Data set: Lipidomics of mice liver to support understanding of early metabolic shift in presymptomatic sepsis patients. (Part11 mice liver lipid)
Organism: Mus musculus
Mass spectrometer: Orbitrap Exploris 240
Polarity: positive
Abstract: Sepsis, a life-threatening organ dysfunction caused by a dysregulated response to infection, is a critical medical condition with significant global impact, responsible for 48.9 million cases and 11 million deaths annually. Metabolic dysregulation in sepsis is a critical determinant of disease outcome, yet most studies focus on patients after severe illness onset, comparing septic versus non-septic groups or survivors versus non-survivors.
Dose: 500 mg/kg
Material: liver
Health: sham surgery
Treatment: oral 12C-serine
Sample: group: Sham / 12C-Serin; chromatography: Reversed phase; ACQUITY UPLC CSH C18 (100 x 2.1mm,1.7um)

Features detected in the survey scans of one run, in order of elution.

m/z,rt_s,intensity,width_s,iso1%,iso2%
835.222,485,1.5e6,7,56,-
907.317,485,8.4e5,7,-,-
761.579,485,7.4e5,10,-,-
889.579,486,7.9e5,5,-,-
629.551,486,6.4e5,6,-,-
906.607,486,2.7e6,7,43,-
804.488,486,1.5e6,12,46,-
810.500,486,8.6e5,13,-,-
818.564,486,7.0e5,5,-,-
300.144,486,6.3e5,8,-,-
911.236,486,5.4e5,5,-,-
995.603,488,1.9e6,7,61,54
830.565,488,1.8e6,13,-,-
770.553,488,6.0e5,5,-,-
752.608,488,3.5e6,8,-,-
775.594,488,2.1e6,9,46,-
746.153,488,1.4e6,6,68,39
819.609,488,1.2e6,8,-,-
861.183,488,1.1e6,10,64,-
860.236,488,3.8e5,5,-,-
745.152,489,1.5e6,7,-,-
1482.052,489,1.4e6,6,90,-
878.242,489,1.4e6,7,85,-
866.244,489,8.4e5,8,-,-
898.273,490,1.3e6,10,68,-
886.258,490,7.0e5,7,-,-
297.082,490,3.5e5,6,-,-
860.184,490,2.1e6,8,-,-
818.608,490,2.0e6,8,-,-
877.156,490,1.0e6,8,63,-
702.212,490,3.5e5,7,-,-
754.474,491,5.7e5,10,-,-
800.473,491,5.3e5,9,-,-
1194.165,491,3.7e5,7,-,-
795.035,491,3.4e5,5,-,-
1432.037,492,1.2e6,6,73,26
831.569,492,1.0e6,13,-,-
826.597,492,7.8e5,6,54,-
807.068,492,7.3e5,6,-,-
1221.202,492,7.2e5,9,-,-
846.540,492,6.6e5,10,58,-
1220.197,492,5.3e5,10,-,-
791.541,492,3.5e5,6,-,-
735.499,492,3.2e5,6,-,-
1164.140,492,1.4e6,8,-,-
1167.135,492,1.1e6,8,-,-
575.504,492,5.3e5,6,-,-
936.525,492,4.5e5,9,-,-
227.451,492,4.3e5,5,-,-
704.518,492,3.7e5,8,-,-
628.192,492,3.1e5,5,-,-
1193.164,492,2.7e5,8,-,-
738.505,493,2.5e6,9,51,-
792.552,493,2.2e6,7,57,-
874.557,493,9.5e5,8,-,-
413.801,493,8.0e5,4,46,-
730.541,493,6.7e5,6,44,-
803.556,493,6.4e5,6,56,-
857.673,493,5.6e5,7,-,-
868.538,494,1.1e6,11,51,-
891.545,494,5.1e5,7,-,-
785.466,494,5.1e5,8,-,-
938.286,494,5.1e5,8,79,-
703.215,494,3.1e5,3,-,-
1166.136,494,1.6e6,8,-,-
1165.139,494,1.3e6,9,-,-
1168.132,494,7.6e5,8,54,-
864.527,494,6.7e5,8,41,-
795.573,494,6.5e5,7,93,-
968.541,494,5.1e5,8,-,-
1222.350,494,2.7e5,3,-,-
1104.172,495,1.2e6,10,-,-
940.544,495,6.4e5,10,67,55
875.560,495,6.1e5,7,-,-
1222.197,495,5.9e5,10,78,-
822.459,495,5.3e5,7,-,-
804.560,495,4.2e5,8,-,-
858.673,495,3.0e5,6,-,-
748.528,496,3.5e6,9,47,15
781.188,496,5.6e5,10,-,-
770.571,496,4.5e5,8,-,-
892.543,496,4.0e5,6,-,-
438.379,496,2.9e5,70,-,-
818.278,496,1.2e6,10,-,-
807.261,496,8.3e5,8,-,-
411.770,496,6.9e5,10,-,-
797.162,496,5.7e5,8,-,-
798.163,496,5.2e5,8,-,-
783.187,496,3.3e5,8,-,-
820.585,496,3.2e5,5,-,-
866.524,496,2.8e5,4,-,-
741.194,497,2.8e6,9,66,51
1106.170,497,1.3e6,8,60,40
1105.169,497,1.0e6,9,-,-
986.221,497,5.0e5,15,-,-
1162.232,497,3.1e5,6,65,-
781.229,498,5.4e5,7,-,-
988.215,498,4.2e5,16,-,-
782.188,498,3.5e5,7,-,-
943.555,498,3.2e5,4,-,-
804.264,498,2.6e6,8,72,71
819.281,498,8.6e5,10,-,-
799.162,498,4.0e5,6,-,-
947.197,498,3.3e5,8,64,-
820.277,499,7.6e5,10,50,26
832.294,499,3.9e5,7,83,69
808.260,499,3.8e5,6,56,-
965.295,499,3.1e5,18,-,-
910.218,499,2.8e6,8,88,72
524.504,499,6.1e5,8,44,-
728.267,499,3.4e5,7,67,42
966.284,499,3.4e5,5,-,-
792.592,500,5.7e5,14,48,-
546.486,500,5.5e5,10,35,-
506.494,500,4.9e5,8,35,-
967.285,500,4.0e5,6,-,-
968.268,500,2.9e5,7,90,-
1021.621,501,3.0e5,10,74,64
940.228,501,4.0e5,9,83,78
860.615,502,4.6e5,12,58,29
677.455,504,6.0e5,7,37,-
661.480,505,5.5e5,7,-,-
837.199,505,5.2e5,12,80,46
814.560,505,3.4e5,9,-,-
611.465,505,4.9e5,8,46,-
849.559,505,3.0e5,9,44,-
778.538,506,1.7e6,9,51,-
794.565,506,8.1e5,8,-,-
371.240,506,6.6e5,18,22,-
656.525,506,5.3e5,7,46,-
627.438,506,4.9e5,9,40,-
606.510,506,4.1e5,8,47,-
638.270,507,3.4e6,7,54,37
832.582,507,2.3e6,10,57,-
818.566,507,1.2e6,7,53,-
793.556,507,6.1e5,9,-,-
836.197,507,6.0e5,11,-,-
826.490,507,5.0e5,11,-,-
1484.069,507,2.8e5,7,88,49
764.520,507,2.4e6,11,44,-
836.607,507,5.3e5,11,-,-
848.557,507,4.8e5,8,-,-
718.575,507,2.8e5,14,38,-
848.473,508,4.5e5,10,52,-
853.247,509,3.6e5,12,-,-
815.628,509,2.9e5,9,-,-
786.503,509,4.7e5,11,46,-
864.229,509,3.9e5,13,86,-
780.489,509,3.8e5,10,-,-
426.809,509,3.1e5,8,63,-
774.544,511,7.4e5,12,50,-
1044.204,511,3.8e5,9,87,87
283.206,511,2.6e5,10,30,-
596.169,513,1.7e6,8,59,39
822.600,514,1.3e6,12,47,16
704.235,518,2.7e5,12,-,-
768.590,519,3.5e6,11,50,15
954.154,519,3.9e6,10,91,82
982.185,520,2.3e6,9,93,80
1010.216,520,1.3e6,9,-,-
996.200,520,8.6e5,9,93,87
1011.217,521,1.3e6,8,90,56
703.236,521,6.4e5,14,-,-
975.083,521,4.1e5,9,93,94
940.247,521,3.7e5,10,-,-
788.520,521,3.3e5,16,-,-
766.538,521,3.6e6,16,50,-
875.182,521,7.8e5,8,83,74
700.234,522,3.0e6,15,67,47
910.218,522,1.0e6,11,84,81
1074.287,522,5.9e5,9,106,-
754.538,522,4.1e5,11,47,-
214.918,522,3.0e5,44,-,-
938.248,523,5.0e5,10,73,-
971.604,523,3.8e5,9,70,54
854.229,523,2.9e5,13,61,30
728.266,523,4.3e5,13,70,53
880.261,523,4.0e5,11,75,-
288.922,524,3.2e5,31,-,-
852.233,525,5.0e5,7,80,-
350.892,525,2.7e5,33,-,-
775.594,527,3.6e5,11,16,-
760.200,528,4.7e5,9,63,-
794.606,529,3.8e6,13,52,13
1148.306,531,3.0e5,10,103,-
906.606,532,2.9e5,9,42,-
282.905,533,3.6e5,43,-,-
706.541,534,3.1e5,9,44,-
1160.232,535,1.8e6,11,108,100
632.525,535,1.1e6,9,44,-
1146.215,535,5.5e5,9,106,-
1107.169,535,3.6e6,13,59,28
637.481,535,9.2e5,9,50,12
1132.201,536,1.5e6,9,99,100
1163.232,536,1.3e6,11,61,31
653.454,536,8.2e5,9,46,22
660.556,536,4.4e5,7,48,-
746.509,537,5.0e5,9,45,-
661.481,537,4.3e5,8,59,-
656.526,537,4.7e5,11,46,-
820.623,537,3.9e5,11,55,-
684.557,537,2.6e5,7,51,-
677.455,538,4.0e5,10,43,-
997.619,539,5.1e5,11,-,-
888.070,540,2.7e5,7,98,-
733.613,540,2.6e5,8,-,-
832.582,541,7.8e5,9,58,-
998.621,541,3.5e5,11,84,-
858.087,541,3.1e5,3,-,-
918.554,541,1.2e6,11,56,25
208.654,541,3.8e5,10,-,-
893.657,541,3.7e5,9,41,-
955.153,541,3.0e5,9,-,-
501.756,541,2.6e5,11,-,-
907.688,541,2.6e5,10,-,-
731.606,542,2.0e6,9,42,-
744.590,542,1.7e6,10,55,14
909.227,542,7.8e5,8,-,-
886.341,542,6.6e5,8,85,81
1018.557,542,5.6e5,10,57,-
853.574,542,4.9e5,7,115,-
1054.528,542,3.4e5,6,58,-
896.208,542,3.2e5,8,-,-
921.562,542,2.8e5,10,70,-
976.523,542,2.7e5,9,-,-
954.280,543,2.4e6,9,84,75
714.250,543,1.8e6,9,-,-
715.251,543,1.3e6,7,55,34
982.311,543,1.2e6,10,83,76
436.778,543,8.0e5,8,45,-
968.295,543,7.8e5,10,68,79
857.082,543,7.6e5,7,-,-
990.562,543,7.6e5,9,69,47
801.160,543,6.8e5,9,72,64
986.540,543,5.8e5,11,66,28
914.539,543,5.0e5,9,58,70
845.590,543,4.4e5,7,99,-
947.181,543,4.3e5,8,79,69
887.568,543,3.1e5,6,-,-
536.202,543,2.9e5,7,-,-
891.211,543,3.4e6,9,89,71
928.249,543,2.9e6,9,65,31
798.601,543,2.5e6,17,57,16
1047.202,543,1.9e6,14,-,-
910.222,543,9.3e5,11,-,-
911.219,543,9.1e5,10,65,35
908.239,543,5.1e5,8,-,-
892.652,543,4.7e5,8,-,-
941.559,543,4.2e5,9,51,-
931.201,543,4.0e5,9,88,95
1074.292,543,3.9e5,8,85,109
954.549,543,3.8e5,9,-,-
1103.265,543,3.6e5,14,-,-
776.520,543,3.6e5,7,-,-
202.078,544,2.6e6,10,15,-
924.571,544,1.1e6,9,53,19
1072.233,544,7.4e5,14,78,73
203.086,544,5.4e5,10,-,-
807.069,545,2.8e5,7,-,-
1044.203,545,3.3e6,14,98,98
1048.202,545,1.2e6,14,53,24
792.553,545,9.8e5,10,62,-
734.637,545,3.8e5,10,-,-
803.556,545,3.2e5,5,68,-
757.554,546,1.7e6,10,-,-
405.786,546,2.9e5,10,-,-
730.538,546,2.7e5,14,-,-
1087.250,546,2.7e5,16,99,66
768.554,547,3.7e6,11,-,-
750.543,547,2.0e6,14,50,18
947.605,547,2.9e5,10,59,-
772.526,547,9.1e5,10,47,-
1100.267,547,6.2e5,14,102,97
882.599,547,4.6e5,9,66,-
824.540,547,3.4e5,9,45,-
818.523,548,4.8e5,9,41,-
769.557,549,1.8e6,11,28,-
790.535,549,3.4e5,10,-,-
637.480,551,3.0e5,9,-,-
653.453,551,2.8e5,10,-,-
490.426,551,4.9e5,8,35,-
518.457,551,3.4e5,9,36,-
546.488,551,3.4e5,8,40,-
632.525,553,3.9e5,9,36,-
594.244,554,1.4e6,9,58,35
950.248,554,3.6e5,8,80,72
922.217,555,3.8e5,9,81,65
770.605,555,5.1e5,17,-,-
1194.817,557,3.2e5,8,91,-
1215.747,557,3.1e5,8,83,-
821.206,557,2.7e5,10,-,-
820.204,559,3.0e5,11,-,-
822.201,560,2.6e5,9,-,-
760.238,561,1.5e6,10,74,53
701.530,561,3.1e5,4,-,-
703.468,562,8.0e5,12,-,-
792.555,562,5.9e5,12,-,-
832.580,562,5.4e5,9,-,-
819.638,562,3.3e5,5,-,-
710.574,563,4.5e5,5,-,-
834.219,563,2.0e6,9,-,-
836.218,563,1.4e6,9,55,-
687.497,563,9.2e5,14,53,-
853.252,563,4.2e5,3,-,-
839.215,563,4.2e5,4,-,-
1042.485,563,2.8e5,5,-,-
828.551,564,5.7e5,10,-,-
464.748,564,4.1e5,6,-,-
726.537,564,2.9e5,3,-,-
682.542,564,3.0e6,10,-,-
944.540,564,1.1e6,14,70,-
815.560,564,5.7e5,4,-,-
700.526,564,3.5e5,6,-,-
809.543,564,3.3e5,5,-,-
852.565,564,3.2e5,7,-,-
916.549,565,1.5e6,14,-,-
840.527,565,8.8e5,14,-,-
902.516,565,6.4e5,12,-,-
801.547,565,6.4e5,10,-,-
846.542,565,5.9e5,13,-,-
994.527,565,4.7e5,14,-,-
1106.171,566,2.7e6,9,-,-
1162.861,566,1.5e6,7,54,-
813.551,566,1.5e6,11,95,-
835.222,566,1.4e6,9,-,-
785.582,566,1.3e6,12,-,-
880.534,566,8.9e5,11,-,-
1201.835,566,7.0e5,8,98,-
838.220,566,6.6e5,4,-,-
1209.348,566,6.4e5,8,94,-
1109.170,566,6.3e5,8,-,-
918.548,566,6.2e5,14,-,-
790.555,566,5.6e5,8,-,-
848.047,566,5.5e5,10,-,-
389.397,566,3.7e5,20,-,-
779.559,566,3.0e6,10,98,-
1193.342,566,1.1e6,7,125,-
834.510,566,5.6e5,16,-,-
1161.352,566,5.3e5,10,-,-
704.473,566,4.8e5,8,-,-
783.068,567,3.5e6,10,12,-
771.576,567,3.2e6,9,96,-
850.555,567,2.6e6,13,49,-
1151.364,567,1.8e6,8,162,-
683.544,567,1.5e6,8,35,-
730.539,567,1.1e6,9,63,-
800.607,567,8.6e5,7,-,-
881.537,567,8.1e5,10,-,-
1200.346,567,6.7e5,5,99,-
834.679,567,5.8e5,12,-,-
763.640,567,5.5e5,10,-,-
808.535,567,5.0e5,8,-,-
866.526,567,3.8e5,14,-,-
1185.352,568,2.2e6,9,150,-
1107.170,568,1.7e6,10,71,-
1159.349,568,1.5e6,8,113,-
203.081,568,9.5e5,10,-,-
816.063,568,7.3e5,9,70,-
1224.329,568,6.9e5,8,102,-
919.556,568,6.2e5,10,-,-
804.159,568,5.5e5,10,-,-
868.545,568,5.1e5,11,-,-
985.236,568,5.1e5,12,81,-
842.527,568,5.0e5,16,-,-
1074.286,568,3.8e5,10,-,-
791.056,568,3.7e5,6,-,-
844.536,568,2.7e6,14,-,-
1162.353,568,1.7e6,7,77,-
203.086,568,1.6e6,12,-,-
399.770,568,1.5e6,10,46,-
893.213,568,1.5e6,13,-,-
818.639,568,6.4e5,14,-,-
371.101,568,6.3e5,7,-,-
781.562,568,6.3e5,4,-,-
862.633,568,6.0e5,10,-,-
984.241,568,4.5e5,8,-,-
1160.350,569,1.6e6,7,-,-
860.329,569,1.4e6,10,-,-
876.342,569,1.2e6,10,56,34
833.673,569,1.1e6,9,-,-
862.327,569,6.9e5,10,-,-
1160.853,569,6.7e5,8,-,-
359.028,569,6.6e5,8,-,-
841.528,569,5.7e5,13,-,-
783.639,569,4.8e5,8,-,-
741.194,570,1.6e6,8,66,56
912.528,570,1.2e6,16,60,-
819.178,570,1.1e6,10,66,-
867.542,570,9.2e5,9,-,-
1200.846,570,8.9e5,7,-,-
847.544,570,8.3e5,9,-,-
355.070,570,6.4e5,6,-,-
829.557,570,5.9e5,4,-,-
841.206,570,4.5e5,7,-,-
929.247,570,2.7e6,11,57,21
864.265,570,1.6e6,8,78,-
845.539,570,1.6e6,14,-,-
867.263,570,7.3e5,7,60,-
814.554,570,7.1e5,9,69,-
910.226,570,7.0e5,6,-,-
